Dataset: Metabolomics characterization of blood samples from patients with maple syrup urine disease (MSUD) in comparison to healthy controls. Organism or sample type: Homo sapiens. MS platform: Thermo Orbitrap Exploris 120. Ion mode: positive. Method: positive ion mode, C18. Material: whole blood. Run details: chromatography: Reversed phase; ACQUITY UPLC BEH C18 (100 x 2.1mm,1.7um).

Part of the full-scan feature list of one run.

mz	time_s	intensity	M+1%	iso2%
326.0134	34	6.9e6	-	-
150.9766	34	4.4e6	-	-
262.9064	34	4.0e6	-	-
445.9720	34	1.8e6	-	-
186.0772	34	1.7e6	-	-
461.9453	34	1.4e6	-	-
336.8387	34	1.1e6	-	-
166.9505	34	1.1e6	-	-
389.1201	34	1.1e6	-	-
242.0187	34	1.1e6	-	-
307.0640	34	9.9e5	-	-
116.0344	34	9.8e5	-	-
175.9985	34	9.2e5	-	-
220.0188	34	9.1e5	-	-
229.1544	34	8.6e5	-	-
134.0447	34	1.0e7	-	-
204.0629	34	4.1e6	-	-
124.9998	34	2.2e6	-	-
398.8387	34	1.9e6	-	-
162.0759	34	1.8e6	-	-
219.1336	34	1.5e6	-	-
178.9925	34	1.2e6	-	-
382.8648	34	1.1e6	-	-
170.0576	34	1.0e6	-	-
366.0400	34	1.0e6	-	-
116.0465	34	7.7e5	-	-
165.0545	35	1.2e7	13	-
330.0722	35	1.1e7	12	-
123.0441	35	7.0e6	-	-
134.0269	35	5.5e6	-	-
346.0470	35	5.0e6	-	-
176.9996	35	4.9e6	-	-
198.0370	35	4.9e6	-	-
352.0541	35	3.7e6	-	-
175.1076	35	3.7e6	-	-
176.0048	35	3.2e6	-	-
147.0439	35	2.8e6	-	-
88.0397	35	2.6e6	-	-
220.0367	35	2.4e6	-	-
368.0285	35	2.2e6	-	-
304.0315	35	2.0e6	-	-
88.0220	35	1.8e6	-	-
318.1188	35	1.6e6	-	-
213.1231	35	1.6e6	-	-
226.0446	35	1.5e6	-	-
219.0472	35	1.5e6	-	-
387.0166	35	1.4e6	-	-
271.0742	35	1.3e6	-	-
87.0557	35	1.3e6	-	-
329.0032	35	1.2e6	-	-
214.0110	35	1.2e6	-	-
360.0319	35	1.1e6	-	-
414.8127	35	9.8e5	-	-
443.0811	35	9.1e5	-	-
357.9613	35	8.9e5	-	-
192.0322	35	8.8e5	-	-
86.0968	35	9.8e6	-	-
269.0874	35	4.4e6	-	-
119.0493	35	4.0e6	-	-
138.0428	35	3.8e6	-	-
73.0847	35	3.2e6	-	-
311.0395	35	2.8e6	-	-
344.0580	35	2.8e6	-	-
178.0530	35	2.0e6	-	-
254.1242	35	1.9e6	-	-
142.0264	35	1.9e6	-	-
252.1085	35	1.8e6	-	-
313.0288	35	1.8e6	-	-
189.1232	35	1.7e6	-	-
427.1079	35	1.2e6	-	-
83.0608	35	1.1e6	-	-
327.0789	35	1.0e6	-	-
278.9860	35	9.8e5	-	-
116.0481	35	8.8e5	-	-
233.1493	35	8.8e5	-	-
94.0455	35	8.8e5	-	-
235.9927	35	8.2e5	-	-
323.0382	35	7.9e5	-	-
80.0499	36	1.3e7	-	-
104.0531	36	7.3e6	-	-
114.0915	36	3.7e6	-	-
87.0267	36	1.7e6	-	-
299.0132	36	1.6e6	-	-
286.0963	36	1.3e6	-	-
283.2819	36	9.7e5	-	-
71.0497	36	8.0e5	-	-
82.0656	36	6.3e6	-	-
295.0657	36	4.0e6	-	-
252.0113	36	8.9e5	-	-
273.0836	36	8.0e5	-	-
75.0810	37	1.5e6	-	-
652.0524	37	1.3e6	-	-
154.0470	37	9.9e5	-	-
489.1136	37	7.9e5	-	-
103.1120	37	7.0e6	-	-
142.0348	37	2.3e6	-	-
80.0499	38	1.3e7	-	-
161.0657	38	9.0e5	-	-
203.2228	38	6.9e6	10	-
88.0761	38	6.1e6	-	-
105.0733	38	2.7e6	-	-
119.0191	38	1.5e6	-	-
112.1123	38	1.0e6	-	-
90.0553	39	1.0e7	-	-
128.0193	39	4.5e6	-	-
157.0106	40	1.7e6	-	-
129.0397	40	1.0e6	-	-
630.0695	40	9.0e5	-	-
147.0501	40	3.8e6	13	16
131.0189	40	2.1e6	-	-
189.0969	40	1.9e6	-	-
137.0594	40	1.7e6	-	-
120.9662	40	1.7e6	-	-
113.0211	40	1.0e6	-	-
121.0649	40	5.8e6	-	-
105.0035	40	4.1e6	-	-
219.0710	40	3.5e6	13	-
249.0450	40	3.2e6	-	-
178.0245	40	1.6e6	-	-
107.0010	40	7.7e5	-	-
159.0137	41	1.4e7	-	-
347.0243	41	2.8e6	-	-
174.9916	41	2.7e6	-	-
161.0112	41	2.1e6	-	-
325.0424	41	1.4e6	-	-
362.9980	41	1.2e6	-	-
145.0344	41	1.0e6	-	-
221.1533	41	9.7e5	-	-
91.0577	41	8.3e6	-	-
73.0473	41	5.2e6	-	-
228.9954	41	2.6e6	-	-
179.0217	41	1.9e6	-	-
223.0633	41	1.8e6	-	-
210.9849	41	1.7e6	-	-
193.0018	41	9.1e5	-	-
177.0242	42	1.3e7	-	-
103.1120	42	8.7e6	9	-
105.0035	42	3.8e6	15	-
254.1242	42	2.0e6	-	-
426.9904	42	1.0e6	-	-
97.0287	42	9.1e5	-	-
156.9745	42	8.3e5	-	-
73.0653	43	3.4e6	-	-
160.0141	43	1.7e6	-	-
166.9954	43	8.5e5	-	-
405.0085	43	7.7e5	-	-
119.0857	44	4.0e6	-	-
85.1016	44	1.0e6	-	-
372.5442	44	1.0e6	-	-
205.0285	44	8.9e5	-	-
301.0163	44	8.0e5	-	-
136.0617	44	3.0e6	-	-
112.0507	44	2.4e6	-	-
324.0584	44	1.8e6	-	-
221.0503	44	1.7e6	-	-
203.0398	44	1.2e6	-	-
304.1609	44	1.1e6	-	-
269.1602	44	1.0e6	-	-
208.6160	44	9.9e5	-	-
113.0085	44	9.7e5	-	-
348.0696	45	1.2e7	11	-
178.0530	45	2.5e6	-	-
151.0576	45	1.3e6	-	-
370.0515	45	1.3e6	-	-
233.9817	45	9.2e5	-	-
175.0449	45	7.8e5	-	-
244.0662	45	7.8e5	-	-
364.0644	45	1.3e7	11	-
386.0463	45	3.5e6	13	-
176.0551	45	3.4e6	-	-
124.0393	45	9.6e5	-	-
104.0531	46	1.1e7	4	-
198.0371	46	4.9e6	-	-
200.0401	46	3.9e6	-	-
286.0962	46	3.8e6	12	-
402.0202	46	1.8e6	-	-
214.0109	46	1.7e6	-	-
428.0358	46	1.7e6	-	-
352.0539	46	1.5e6	-	-
233.0585	46	1.0e6	-	-
218.0329	46	8.2e5	-	-
330.0722	46	1.1e7	10	6
82.0656	46	9.3e6	-	-
346.0466	46	6.1e6	10	13
148.0425	46	3.9e6	-	-
172.0401	46	3.7e6	-	-
87.0267	46	2.2e6	-	-
137.0155	46	1.7e6	-	-
154.0347	46	1.0e6	-	-
84.0669	46	9.1e5	-	-
102.0916	47	5.4e6	-	-
179.0482	47	1.5e6	-	-
368.0283	47	1.3e6	-	-
82.5375	48	2.8e6	-	-
105.0034	48	2.5e6	-	-
205.1948	48	7.8e5	-	-
137.0406	48	1.8e6	-	-
124.0523	48	1.2e6	-	-
137.0593	48	1.9e6	-	-
96.0447	49	1.3e6	-	-
137.0405	49	3.3e6	-	-
128.0193	50	7.5e6	-	-
132.0969	50	1.6e6	-	-
686.0968	50	1.4e6	-	-
664.1155	51	6.7e6	26	-
90.0553	51	5.5e6	-	-
332.5609	51	5.0e6	23	-
259.0932	51	1.9e6	-	-
542.0672	51	1.2e6	-	-
82.0656	51	1.1e7	-	-
137.0407	51	3.4e6	-	-
114.0735	52	7.2e6	-	-
175.1075	52	4.8e6	9	-
88.1125	52	1.7e6	-	-
246.1443	52	1.5e6	-	-
181.0094	52	1.8e6	-	-
273.1605	52	1.2e6	-	-
205.0204	53	1.4e6	-	-
295.0656	53	1.1e7	11	-
138.0427	53	8.1e6	7	-
82.5375	53	5.6e6	-	-
119.0353	53	2.3e6	-	-
110.0351	53	2.1e6	-	-
256.9913	53	8.6e5	-	-
273.0836	54	5.7e6	9	-
268.1398	54	5.3e6	13	-
311.0394	54	4.5e6	16	-
282.1190	54	1.2e6	-	-
318.1189	54	2.6e6	18	-
196.9833	54	1.4e6	-	-
182.1035	54	1.0e6	-	-
165.0544	55	1.2e7	-	-
102.0916	55	6.1e6	-	-
241.1541	55	1.4e6	-	-
248.1487	55	1.4e6	-	-
219.1335	55	1.8e6	-	-
83.5363	56	1.2e6	-	-
132.0745	57	4.9e6	-	-
132.0731	57	2.7e6	-	-
135.0028	57	1.2e6	-	-
94.0454	58	2.8e6	-	-
83.0379	58	1.3e6	-	-
132.1296	58	3.2e6	-	-
213.1230	59	2.0e6	21	-
73.5323	59	1.3e6	-	-
85.0846	59	7.4e6	-	-
95.0495	59	5.2e6	-	-
82.0656	60	1.2e7	-	-
123.0404	60	1.0e6	-	-
84.0667	60	9.9e5	-	-
98.9845	61	8.8e6	-	-
296.0651	61	1.1e6	-	-
91.0546	61	7.5e6	10	-
102.0916	61	6.2e6	-	-
83.0608	61	1.9e6	-	-
84.0774	61	1.1e6	-	-
132.0885	62	1.9e6	-	-
113.0347	62	1.1e7	5	-
98.9845	62	8.8e6	-	-
267.0582	62	8.8e6	12	-
119.0492	62	8.6e6	-	-
90.0553	62	5.1e6	-	-
134.1060	62	3.4e6	-	-
245.0763	62	2.8e6	-	-
313.0509	62	2.0e6	22	-
283.0321	62	1.6e6	-	-
230.1859	62	1.5e6	-	-
387.0167	62	1.1e6	-	-
258.1096	63	4.9e6	12	-
322.0761	63	4.4e6	16	-
137.0595	63	2.6e6	-	-
280.0913	63	1.4e6	-	-
179.9905	63	1.3e6	-	-
269.1602	63	1.3e6	-	-
103.0545	63	9.7e5	-	-
214.0585	63	9.1e5	-	-
135.0439	63	8.4e5	-	-
109.0650	63	8.1e5	-	-
344.0580	63	5.4e6	14	-
453.1705	63	1.6e6	-	-
304.0654	63	8.5e5	-	-
503.1494	63	8.4e5	-	-
360.0320	63	2.9e6	-	-
83.5363	63	1.6e6	-	-
107.0494	63	1.4e6	-	-
87.0938	63	1.1e6	-	-
118.0652	63	1.1e6	-	-
119.0492	64	1.0e7	10	-
91.0546	64	1.0e7	-	-
147.0439	64	8.6e6	9	-
204.0628	64	7.5e6	10	-
95.0495	64	6.9e6	8	-
220.0367	64	3.8e6	-	-
134.1061	64	3.7e6	-	-
70.0657	64	1.2e6	-	-
366.0397	64	7.9e5	-	-
242.0185	64	1.2e6	-	-
226.0446	65	1.2e6	-	-
235.0743	65	9.7e5	-	-
115.0755	65	8.1e5	-	-
327.0789	65	1.2e6	-	-
305.0972	65	1.1e6	-	-
343.0530	65	8.4e5	-	-
260.1599	66	9.2e5	-	-
154.0472	66	2.3e6	-	-
233.1492	67	1.4e6	-	-
132.0962	67	6.0e6	-	-
132.0894	68	1.9e6	-	-
87.1004	68	1.1e7	-	-
82.0656	69	9.9e6	-	-
218.0870	69	9.2e5	-	-
70.0132	69	8.5e5	-	-
86.0938	69	1.4e6	-	-
112.8959	70	1.3e6	-	-
176.0655	70	2.2e6	-	-
86.0998	70	1.7e6	-	-
233.1127	70	1.7e6	-	-
192.0394	71	1.5e6	-	-
200.0765	71	1.1e6	-	-
133.0991	71	3.6e6	-	-
86.0822	71	1.5e6	-	-
154.0837	72	6.0e6	9	-
170.0576	72	1.2e6	-	-
86.1000	72	1.3e6	-	-
86.1011	72	7.8e5	-	-
132.1284	73	2.8e6	-	-
135.0028	73	1.1e6	-	-
97.0651	74	1.9e6	-	-
152.0564	75	9.8e5	-	-
194.1174	76	1.7e6	-	-
102.0916	76	5.3e6	-	-
96.9221	76	1.4e6	-	-
193.0678	76	9.4e5	-	-
128.0193	77	9.0e6	-	-
104.1072	77	8.5e6	-	-
102.1280	77	2.9e6	-	-
88.0761	78	6.2e6	-	-
216.6171	79	2.4e6	22	-
114.0735	80	6.7e6	-	-
184.6181	80	1.2e6	-	-
303.1657	80	1.1e6	-	-
209.6365	80	9.8e5	-	-
291.6217	80	9.5e5	-	-
84.0669	80	9.4e5	-	-
310.1522	80	9.3e5	-	-
85.0288	80	9.1e5	-	-
209.1262	80	8.4e5	-	-
306.0803	80	8.0e5	-	-
348.0696	80	1.4e7	10	-
162.0582	80	1.3e7	7	4
537.1681	80	9.5e6	25	-
559.1500	80	8.8e6	23	-
284.0984	80	7.4e6	9	-
203.1388	80	6.5e6	11	-
310.1754	80	6.3e6	15	-
138.0428	80	5.1e6	-	-
575.1237	80	4.7e6	28	10
265.0848	80	4.3e6	-	-
268.1035	80	3.7e6	-	-
364.0645	80	3.6e6	-	-
215.1388	80	3.2e6	-	-
261.1440	80	2.8e6	-	-
366.1324	80	2.6e6	-	-
239.1022	80	2.5e6	-	-
280.1286	80	2.2e6	-	-
361.1711	80	2.1e6	-	-
262.1644	80	2.1e6	42	-
110.0351	80	2.0e6	-	-
136.0618	80	1.9e6	-	-
119.0354	80	1.9e6	-	-
316.1860	80	1.8e6	-	-
173.0783	80	1.7e6	-	-
375.1866	80	1.6e6	-	-
270.1443	80	1.5e6	-	-
127.0503	80	1.4e6	-	-
384.1868	80	1.3e6	-	-
288.2025	80	1.3e6	-	-
370.0514	80	1.2e6	-	-
327.1655	80	1.2e6	-	-
318.1655	80	1.2e6	-	-
432.2267	80	1.2e6	-	-
333.1762	80	1.2e6	-	-
276.1551	80	1.2e6	-	-
223.6337	80	1.1e6	-	-
144.0654	80	1.1e6	-	-
337.0621	80	1.0e6	-	-
253.1567	80	9.9e5	-	-
314.1704	80	9.8e5	-	-
322.0541	80	9.7e5	-	-
304.1497	80	9.6e5	-	-
214.6341	80	9.5e5	-	-
205.0204	80	9.3e5	-	-
252.1443	80	8.4e5	-	-
229.1544	80	8.1e5	-	-
72.0813	81	3.0e6	-	-
386.0463	81	9.0e5	-	-
653.1105	81	8.0e5	-	-
319.1557	81	7.8e5	-	-
103.1120	81	7.9e6	-	-
334.1604	81	1.2e6	-	-
